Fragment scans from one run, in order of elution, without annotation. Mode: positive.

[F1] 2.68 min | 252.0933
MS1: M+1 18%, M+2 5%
strong (>30%): 165.051 237.067
medium (5-30%): 132.066 159.098 174.108 174.127 191.062 207.089
weak (<5%): 101.049 150.037 158.094 164.036 193.077

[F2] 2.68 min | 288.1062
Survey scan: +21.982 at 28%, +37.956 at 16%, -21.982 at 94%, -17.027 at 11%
strong (>30%): 136.061
medium (5-30%): 143.024 243.092 271.079

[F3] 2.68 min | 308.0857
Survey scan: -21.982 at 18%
strong (>30%): 176.038

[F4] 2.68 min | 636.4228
strong (>30%): 184.072 636.427
medium (5-30%): 104.111 164.946 518.312 577.244 577.274

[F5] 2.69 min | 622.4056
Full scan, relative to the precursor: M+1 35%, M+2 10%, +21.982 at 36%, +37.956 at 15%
strong (>30%): 184.074 622.400
medium (5-30%): 146.982

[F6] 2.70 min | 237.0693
strong (>30%): 59.046 97.045 99.056 138.055 139.055 165.053

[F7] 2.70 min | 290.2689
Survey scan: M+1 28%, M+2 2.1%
strong (>30%): 70.065 88.076 132.104 150.107 158.041 242.240 244.116 246.235

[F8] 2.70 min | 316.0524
strong (>30%): 80.943 114.063 258.081 280.248

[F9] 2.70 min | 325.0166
strong (>30%): 80.948

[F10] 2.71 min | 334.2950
strong (>30%): 70.060 194.143 246.239 298.280

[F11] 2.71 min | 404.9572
strong (>30%): 87.981 246.023 289.033
medium (5-30%): 205.984 347.129 347.158

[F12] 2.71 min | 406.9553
strong (>30%): 87.979 156.013 246.028 289.041 347.134

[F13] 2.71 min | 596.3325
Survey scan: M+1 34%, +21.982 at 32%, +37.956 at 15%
strong (>30%): 184.074
medium (5-30%): 286.100
weak (<5%): 413.261 537.236 537.268

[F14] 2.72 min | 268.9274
strong (>30%): 136.061 137.062
weak (<5%): 55.016 57.036 69.033 73.025 85.028 86.033 120.038 134.049

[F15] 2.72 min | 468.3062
strong (>30%): 89.059 104.104 133.086 177.112 184.067 184.074 283.170 285.243 400.324 450.266 450.319 468.301

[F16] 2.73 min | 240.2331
strong (>30%): 44.047 57.069 98.973

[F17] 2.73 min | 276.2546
strong (>30%): 184.202 184.213
medium (5-30%): 57.067 74.025 248.078 276.256

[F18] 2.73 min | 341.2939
strong (>30%): 114.064 268.217 284.237
medium (5-30%): 91.048 114.072 184.116

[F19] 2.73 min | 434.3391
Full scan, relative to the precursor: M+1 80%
strong (>30%): 86.096 124.994 166.058 184.078 426.376

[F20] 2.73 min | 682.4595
strong (>30%): 162.954 268.096 558.476 682.469

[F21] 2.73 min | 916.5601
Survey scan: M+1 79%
strong (>30%): 899.490 899.520 899.549
medium (5-30%): 133.084 397.234 742.554 782.558 899.591

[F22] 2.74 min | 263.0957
strong (>30%): 43.015 86.988 115.010 115.022 130.062 147.079 149.079 199.097 215.221 232.074 232.087 233.079 245.085

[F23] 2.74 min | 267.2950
strong (>30%): 40.960 119.044 136.061 154.046

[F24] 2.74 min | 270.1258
strong (>30%): 136.061 137.064
medium (5-30%): 138.068
weak (<5%): 43.017 55.017 56.020 57.032 58.038 69.036 75.033 87.031 152.012

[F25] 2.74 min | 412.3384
strong (>30%): 60.080 85.026 184.072

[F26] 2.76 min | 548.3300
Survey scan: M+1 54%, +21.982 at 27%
strong (>30%): 184.072
weak (<5%): 85.024 86.095 104.101 104.113 114.058 124.067 146.978 148.990 152.019 221.145 416.126 416.164 505.232

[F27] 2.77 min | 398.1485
strong (>30%): 85.031 136.061
medium (5-30%): 57.031 60.083 69.070 81.070 97.024 113.040 135.115 137.135 153.125 237.208 339.247 398.151

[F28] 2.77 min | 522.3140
strong (>30%): 184.072
medium (5-30%): 104.109 504.335 504.357
weak (<5%): 60.082 86.095 124.988 258.101 339.260 339.291 400.333

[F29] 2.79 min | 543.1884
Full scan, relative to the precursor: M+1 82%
strong (>30%): 136.059 408.133
medium (5-30%): 276.086 390.131
weak (<5%): 85.026 184.071 294.104 350.113 350.147 360.106 360.119 406.868 407.137 426.353

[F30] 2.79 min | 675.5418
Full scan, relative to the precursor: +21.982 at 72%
strong (>30%): 184.073
medium (5-30%): 675.539
weak (<5%): 125.000 657.541 657.566

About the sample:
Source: Homo sapiens
MS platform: ABI Sciex 6600 TripleTOF
Strain: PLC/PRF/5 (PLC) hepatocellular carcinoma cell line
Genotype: circLARP2 knockout
Material: Cultured cells
This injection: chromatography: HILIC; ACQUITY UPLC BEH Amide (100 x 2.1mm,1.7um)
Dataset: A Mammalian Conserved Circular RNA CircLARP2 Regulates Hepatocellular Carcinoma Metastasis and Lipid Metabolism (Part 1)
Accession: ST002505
